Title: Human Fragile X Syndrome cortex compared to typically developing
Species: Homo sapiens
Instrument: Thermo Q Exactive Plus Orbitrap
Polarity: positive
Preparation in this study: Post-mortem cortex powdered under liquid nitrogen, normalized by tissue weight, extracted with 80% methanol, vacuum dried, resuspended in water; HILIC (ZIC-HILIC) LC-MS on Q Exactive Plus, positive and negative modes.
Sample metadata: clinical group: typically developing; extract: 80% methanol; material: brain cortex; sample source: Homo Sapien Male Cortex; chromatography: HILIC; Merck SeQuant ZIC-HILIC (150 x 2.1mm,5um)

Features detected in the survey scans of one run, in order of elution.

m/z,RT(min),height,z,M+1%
265.154,2.04,5.9e5,-,-
167.107,2.04,5.4e5,-,-
212.164,2.04,5.0e5,-,-
490.286,2.04,4.9e5,-,-
271.154,2.04,4.2e5,-,-
121.029,2.04,3.9e5,-,-
330.137,2.04,3.4e5,-,-
312.126,2.04,3.2e5,-,-
332.152,2.04,3.0e5,-,-
191.107,2.04,2.9e5,-,-
251.164,2.04,2.8e5,-,-
199.096,2.04,2.8e5,-,-
249.148,2.04,2.6e5,-,-
265.143,2.04,2.6e5,-,-
241.143,2.04,2.5e5,-,-
314.142,2.04,2.5e5,-,-
86.006,2.04,2.5e5,-,-
948.329,2.04,2.2e5,1,39
594.582,2.04,2.2e5,-,-
181.086,2.04,2.1e5,-,-
386.163,2.04,1.9e5,-,-
207.101,2.04,1.9e5,-,-
466.316,2.04,1.9e5,-,-
299.149,2.04,1.7e5,-,-
233.154,2.04,1.7e5,-,-
212.128,2.04,1.7e5,-,-
367.211,2.04,1.6e5,-,-
256.081,2.04,1.6e5,-,-
349.200,2.04,1.5e5,-,-
197.044,2.04,1.5e5,-,-
651.353,2.04,1.5e5,-,-
328.121,2.04,1.5e5,-,-
151.039,2.04,1.5e5,-,-
263.128,2.04,1.4e5,-,-
302.207,2.04,1.4e5,-,-
583.198,2.04,1.3e5,-,-
137.060,2.04,1.3e5,-,-
286.111,2.04,1.2e5,-,-
293.211,2.04,1.2e5,-,-
244.154,2.04,1.1e5,-,-
